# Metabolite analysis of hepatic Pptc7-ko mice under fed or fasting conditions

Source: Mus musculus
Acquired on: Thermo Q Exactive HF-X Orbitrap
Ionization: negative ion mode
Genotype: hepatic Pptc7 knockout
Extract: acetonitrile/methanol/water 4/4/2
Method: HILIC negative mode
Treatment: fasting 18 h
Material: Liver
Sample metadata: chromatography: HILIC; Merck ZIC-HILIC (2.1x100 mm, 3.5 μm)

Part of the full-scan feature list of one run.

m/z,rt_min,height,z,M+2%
154.875,3.87,6.2e5,-,-
104.042,3.88,2.5e6,-,-
137.035,3.88,1.1e6,-,-
151.059,3.89,1.4e6,-,-
99.008,3.89,1.1e6,-,-
153.029,3.90,1.2e6,-,-
91.029,3.91,1.3e6,-,-
210.103,3.93,1.8e6,1,-
117.045,3.95,2.4e6,-,-
91.029,3.95,9.5e5,-,-
116.024,3.97,1.6e6,-,-
150.991,3.99,1.3e6,-,-
84.950,4.00,3.2e6,-,-
119.975,4.00,2.5e6,-,-
91.029,4.02,1.0e6,-,-
116.024,4.02,1.6e6,-,-
99.008,4.02,1.5e6,-,-
122.975,4.03,2.6e6,-,-
85.003,4.03,1.9e6,-,-
111.008,4.09,1.4e6,-,-
147.065,4.10,6.9e5,-,-
108.019,4.13,4.2e6,1,-
152.022,4.13,4.0e6,-,-
131.070,4.13,3.8e6,-,-
277.055,4.13,3.7e6,-,-
233.029,4.13,3.3e6,-,-
84.950,4.13,3.1e6,-,-
102.971,4.13,1.5e6,-,-
341.015,4.13,8.3e5,-,-
103.020,4.13,6.0e5,-,-
135.970,4.14,2.7e6,-,-
85.003,4.14,1.9e6,-,-
103.106,4.15,1.2e6,-,-
117.055,4.19,2.6e6,-,-
91.029,4.19,9.4e5,-,-
254.101,4.19,9.0e5,-,-
206.082,4.23,6.9e5,-,-
91.029,4.25,1.1e6,-,-
135.970,4.25,2.6e6,-,-
119.975,4.25,2.6e6,-,-
87.008,4.25,1.5e6,-,-
103.019,4.25,8.5e5,-,-
330.194,4.27,3.4e6,-,-
119.975,4.29,2.3e6,-,-
411.193,4.32,1.3e6,-,-
298.127,4.32,7.4e5,-,-
228.009,4.32,6.6e5,2,-
103.020,4.34,1.1e6,-,-
91.029,4.35,1.0e6,-,-
351.172,4.35,6.4e5,-,-
135.970,4.36,2.5e6,-,-
331.186,4.36,9.2e5,1,-
85.003,4.37,1.9e6,-,-
124.001,4.37,1.8e6,-,-
119.975,4.38,2.4e6,-,-
122.975,4.41,1.6e6,-,-
138.055,4.42,1.9e6,-,-
131.034,4.43,9.1e5,-,-
135.970,4.45,2.4e6,-,-
121.028,4.46,1.2e6,-,-
165.018,4.47,2.4e6,-,-
91.029,4.47,1.1e6,-,-
277.005,4.48,4.9e6,-,-
84.950,4.48,3.0e6,-,-
135.970,4.48,2.4e6,-,-
596.288,4.48,1.0e6,-,-
101.023,4.51,1.5e6,-,-
208.028,4.51,1.2e6,-,-
455.219,4.51,8.8e5,-,-
354.982,4.51,7.3e5,-,-
119.975,4.54,2.3e6,-,-
91.029,4.54,1.1e6,-,-
85.003,4.55,1.9e6,-,-
162.041,4.56,1.1e6,-,-
120.995,4.57,6.9e5,-,-
418.922,4.61,9.5e5,-,-
103.106,4.62,3.2e6,-,-
358.954,4.62,2.2e6,-,-
103.020,4.62,1.3e6,-,-
199.027,4.62,3.0e6,-,-
87.044,4.62,1.2e6,-,-
116.927,4.64,3.6e6,-,-
91.029,4.65,1.0e6,-,-
116.024,4.68,1.7e6,-,-
93.008,4.68,1.3e6,-,-
85.999,4.70,1.0e6,-,-
84.950,4.71,3.2e6,-,-
103.058,4.71,1.4e6,-,-
91.029,4.71,1.1e6,-,-
85.003,4.74,2.1e6,-,-
271.949,4.77,9.8e5,-,-
186.046,4.77,7.5e5,-,-
298.987,4.77,7.0e5,-,-
116.927,4.78,3.5e6,-,-
165.894,4.78,1.7e6,-,-
103.020,4.78,1.2e6,-,-
80.902,4.78,6.1e5,-,-
252.935,4.80,3.4e6,-,-
119.975,4.80,2.3e6,-,-
124.987,4.80,7.3e5,-,-
163.896,4.81,1.7e6,-,-
85.028,4.81,1.3e6,-,-
222.764,4.81,6.8e5,-,-
169.849,4.84,1.5e6,-,-
103.059,4.84,1.2e6,-,-
167.851,4.84,1.0e6,-,-
224.762,4.84,6.0e5,-,-
273.947,4.86,8.7e5,-,-
102.971,4.86,3.2e6,-,-
80.868,4.86,1.4e6,-,-
78.872,4.86,1.3e6,-,-
103.108,4.86,9.3e5,-,-
80.964,4.86,6.0e5,-,-
99.008,4.87,5.6e6,-,-
112.987,4.87,4.4e6,-,-
116.927,4.87,3.6e6,-,-
254.933,4.88,3.0e6,-,-
103.058,4.88,1.4e6,-,-
255.012,4.88,7.2e5,-,-
80.929,4.88,6.2e5,-,-
71.013,4.89,3.9e6,-,-
347.025,4.89,1.3e6,-,-
458.913,4.90,6.0e5,-,-
83.013,4.92,9.8e5,-,-
111.008,4.93,4.7e6,-,-
85.003,4.93,2.2e6,-,-
103.020,4.93,1.3e6,-,-
91.029,4.93,1.2e6,-,-
79.956,4.99,8.3e5,-,-
145.013,5.00,1.6e6,-,-
84.950,5.01,3.0e6,-,-
116.927,5.02,3.3e6,-,-
167.016,5.04,8.2e5,-,-
144.001,5.05,1.2e6,-,-
103.020,5.07,1.0e6,-,-
165.977,5.07,6.6e5,-,-
91.029,5.10,9.9e5,-,-
116.927,5.11,3.2e6,-,-
79.956,5.15,1.2e6,-,-
292.047,5.16,1.2e6,-,-
167.016,5.18,1.1e6,-,-
94.980,5.20,3.4e6,-,-
103.106,5.20,1.7e6,-,-
166.154,5.20,1.3e6,-,-
165.878,5.20,1.3e6,-,-
91.029,5.20,1.1e6,-,-
103.020,5.21,8.4e5,-,-
116.024,5.23,1.7e6,-,-
116.927,5.24,3.2e6,-,-
167.016,5.24,1.1e6,-,-
194.049,5.24,6.4e5,-,-
91.029,5.24,1.1e6,-,-
122.975,5.25,1.1e6,-,-
166.054,5.25,8.3e5,-,-
267.108,5.26,2.5e6,-,-
250.995,5.26,1.7e6,-,-
93.008,5.26,1.2e6,-,-
167.016,5.26,1.1e6,-,-
165.978,5.26,9.0e5,-,-
103.059,5.26,6.3e5,-,-
79.956,5.28,1.5e6,-,-
206.066,5.29,1.7e6,-,-
226.056,5.30,1.4e6,-,-
199.037,5.30,6.3e5,-,-
166.057,5.32,7.7e5,-,-
91.029,5.33,1.0e6,-,-
163.060,5.34,3.8e6,1,-
116.927,5.34,3.2e6,-,-
119.975,5.34,2.2e6,-,-
80.916,5.34,1.9e6,-,-
116.933,5.34,1.4e6,-,-
71.013,5.35,2.3e6,-,-
85.003,5.35,2.0e6,-,-
103.020,5.35,6.7e5,-,-
301.005,5.36,2.0e6,1,-
248.021,5.37,1.5e6,-,-
223.027,5.37,1.3e6,-,-
167.016,5.37,1.1e6,-,-
255.160,5.38,8.0e5,-,-
315.174,5.41,1.7e6,-,-
165.980,5.41,7.7e5,-,-
106.980,5.42,1.2e6,-,-
91.029,5.42,1.1e6,-,-
135.970,5.49,2.5e6,-,-
116.024,5.49,1.7e6,-,-
79.956,5.49,1.5e6,-,-
80.916,5.49,1.0e6,-,-
85.003,5.49,2.1e6,-,-
91.029,5.49,1.2e6,-,-
116.927,5.50,3.1e6,-,-
167.016,5.51,1.1e6,-,-
516.289,5.56,6.1e5,-,-
512.838,5.57,1.1e6,-,-
91.029,5.58,9.9e5,-,-
91.029,5.61,1.1e6,-,-
244.897,5.69,1.4e6,-,-
119.975,5.69,2.3e6,-,-
516.285,5.69,6.4e5,-,-
116.024,5.70,1.6e6,-,-
162.939,5.71,1.3e6,-,-
91.029,5.71,1.0e6,-,-
167.016,5.71,6.3e5,-,-
116.927,5.72,3.0e6,-,-
135.970,5.72,2.5e6,-,-
91.029,5.76,1.0e6,-,-
116.933,5.79,1.5e6,-,-
135.970,5.83,2.4e6,-,-
116.024,5.83,1.6e6,-,-
177.040,5.83,3.0e6,1,-
215.023,5.85,1.4e6,-,-
91.029,5.86,1.0e6,-,-
87.008,5.86,1.3e6,-,-
116.024,5.87,1.8e6,-,-
135.970,5.88,2.5e6,-,-
162.981,5.89,1.9e6,-,-
352.857,5.89,7.8e5,-,-
93.008,5.96,1.4e6,-,-
91.029,5.96,1.1e6,-,-
516.281,5.96,9.2e5,-,-
116.024,6.04,1.5e6,-,-
596.287,6.05,1.3e6,-,-
746.513,6.05,1.1e6,-,-
85.003,6.06,2.1e6,-,-
151.025,6.08,1.4e6,-,-
134.046,6.08,1.3e6,-,-
91.029,6.08,1.1e6,-,-
116.024,6.09,1.9e6,-,-
116.933,6.09,1.3e6,-,-
747.517,6.09,6.1e5,-,-
154.876,6.20,7.5e5,-,-
140.908,6.20,7.1e5,-,-
146.850,6.20,6.5e5,-,-
232.694,6.20,6.0e5,-,-
91.029,6.24,1.2e6,-,-
723.516,6.27,5.8e5,-,-
158.081,6.29,4.0e6,1,-
91.029,6.32,1.2e6,-,-
85.003,6.33,2.1e6,-,-
116.927,6.34,2.6e6,-,-
722.513,6.34,1.1e6,-,-
723.478,6.35,1.4e6,2,-
870.526,6.35,5.8e5,1,-
787.511,6.36,6.9e5,-,-
351.220,6.37,7.2e5,-,-
791.542,6.40,5.6e6,-,-
98.024,6.40,1.4e6,-,-
786.508,6.40,1.3e6,-,-
190.054,6.42,1.4e6,-,-
116.024,6.44,1.8e6,-,-
135.970,6.46,3.2e6,-,-
84.950,6.48,3.3e6,-,-
142.019,6.50,2.0e6,1,-
116.933,6.50,1.5e6,-,-
792.548,6.50,1.7e6,1,-
848.541,6.50,1.3e6,1,13
98.024,6.54,1.8e6,-,-
85.003,6.55,2.0e6,-,-
760.492,6.58,3.0e6,1,-
431.228,6.58,7.8e5,-,-
379.212,6.58,6.4e5,-,-
844.511,6.59,2.9e6,1,26
199.996,6.59,1.1e6,-,-
485.282,6.59,1.1e6,-,-
724.485,6.59,1.0e6,2,-
936.473,6.59,8.9e5,1,29
752.523,6.59,7.3e5,1,-
208.934,6.59,6.9e5,-,-
208.064,6.59,6.8e5,-,-
954.535,6.59,6.2e5,1,-
159.964,6.60,6.1e5,-,-
116.927,6.62,2.6e6,-,-
119.975,6.65,2.5e6,-,-
91.029,6.65,1.1e6,-,-
736.492,6.66,2.7e6,1,-
197.031,6.66,1.8e6,-,-
191.019,6.66,1.4e6,-,-
820.511,6.66,1.1e6,1,-
91.029,6.70,1.1e6,-,-
147.029,6.70,6.2e5,-,-
111.008,6.72,3.1e6,1,-
156.066,6.72,2.6e6,-,-
116.927,6.72,2.3e6,-,-
256.019,6.72,9.9e5,-,-
328.963,6.73,8.1e5,-,-
822.526,6.75,7.9e5,1,-
824.540,6.80,6.4e5,-,-
712.492,6.83,4.0e6,1,-
204.066,6.83,2.1e6,1,-
717.523,6.83,1.0e6,-,-
370.868,6.86,5.0e6,1,20
135.970,6.86,2.5e6,-,-
114.935,6.86,2.4e6,-,-
156.998,6.86,2.3e6,-,-
117.055,6.86,1.2e6,-,-
234.928,6.86,1.0e6,-,-
237.091,6.87,4.6e6,1,-
235.953,6.87,4.4e6,-,-
293.891,6.87,4.2e6,-,-
312.898,6.87,3.1e6,-,-
796.511,6.87,1.5e6,1,22
313.931,6.87,1.5e6,-,-
524.278,6.87,1.2e6,1,-
91.029,6.87,1.1e6,-,-
430.835,6.87,1.1e6,-,-
500.278,6.87,9.5e5,-,-
157.005,6.87,9.2e5,-,-
294.942,6.87,8.5e5,-,-
167.931,6.87,8.0e5,-,-
293.945,6.88,1.2e6,-,-
336.909,6.88,1.2e6,-,-
310.956,6.88,1.1e6,-,-
209.045,6.88,6.2e5,-,-
456.843,6.88,6.1e5,-,-
116.024,6.88,1.7e6,-,-
305.023,6.88,1.3e6,-,-
214.914,6.88,6.4e5,-,-
180.013,6.88,5.9e5,-,-
235.921,6.89,6.9e5,-,-
207.994,6.91,2.8e6,2,-
116.928,6.91,2.4e6,-,-
123.901,6.91,1.5e6,-,-
274.880,6.91,1.2e6,-,-
596.288,6.91,7.2e5,1,-
179.020,6.92,6.7e5,-,-
94.980,6.93,4.8e6,-,-
156.000,6.94,3.4e6,-,-
156.004,6.94,1.5e6,-,-
143.020,6.94,7.6e5,-,-
349.076,6.97,1.8e6,1,-
155.946,6.97,1.2e6,-,-
296.073,6.97,8.3e5,-,-
478.294,6.97,7.8e5,1,-
173.957,6.98,5.6e6,1,-
174.954,6.98,3.7e6,-,-
480.309,6.98,1.3e6,1,-
946.579,6.98,9.5e5,1,28
156.943,6.98,7.3e5,-,-
922.579,6.98,5.9e5,1,-
891.595,6.99,1.4e6,-,-
233.978,6.99,7.8e5,-,-
214.108,7.00,1.5e6,-,-
140.907,7.01,8.2e5,-,-
899.567,7.01,7.6e5,1,-
154.875,7.01,7.3e5,-,-
141.123,7.01,6.9e5,-,-
890.592,7.02,2.7e6,-,-
176.038,7.02,2.3e6,1,-
909.550,7.02,1.5e6,1,-
892.607,7.03,4.8e6,1,20
847.560,7.04,1.9e6,1,-
170.996,7.06,3.2e6,1,-
790.537,7.06,3.2e6,1,24
871.534,7.06,1.1e6,1,15
867.549,7.06,1.0e6,1,30
881.518,7.06,7.6e5,1,-
124.987,7.06,6.1e5,-,-
766.539,7.07,3.4e6,1,-
838.560,7.07,1.6e6,1,-
229.155,7.07,1.6e6,1,-
823.561,7.07,1.5e6,1,-
216.124,7.07,1.2e6,-,-
794.571,7.07,9.2e5,1,-
843.549,7.07,8.4e5,1,-
146.027,7.07,7.2e5,-,-
508.222,7.07,7.0e5,1,-
137.986,7.08,1.2e6,-,-
162.022,7.09,2.4e6,-,-
196.028,7.10,3.4e6,-,-
114.935,7.10,2.0e6,-,-
768.554,7.10,1.7e6,1,-
740.524,7.10,1.2e6,1,-
318.083,7.10,1.2e6,-,-
745.557,7.10,1.1e6,1,-
827.595,7.10,8.5e5,1,-
830.592,7.10,7.5e5,1,26
825.575,7.10,7.3e5,-,-
797.546,7.10,5.8e5,1,-
859.532,7.11,4.3e6,1,-
452.278,7.11,2.1e6,-,-
770.570,7.11,1.8e6,1,16
208.985,7.11,1.6e6,-,-
476.278,7.11,9.4e5,-,-
229.144,7.11,8.7e5,-,-
861.549,7.12,4.5e6,1,17
84.950,7.12,1.9e6,-,-
210.044,7.13,3.7e6,1,6
114.935,7.13,2.2e6,-,-
804.575,7.13,6.1e5,1,-
819.550,7.14,3.2e6,1,-
790.563,7.14,2.7e6,1,-
898.579,7.14,2.3e6,1,-
802.558,7.14,1.4e6,1,-
237.008,7.14,1.2e6,-,-
788.546,7.14,1.0e6,1,-
146.907,7.15,1.9e6,-,-
155.873,7.15,9.1e5,-,-
148.906,7.15,7.7e5,-,-
833.519,7.16,3.9e6,1,18
792.576,7.16,2.1e6,1,-
147.946,7.16,1.1e6,-,-
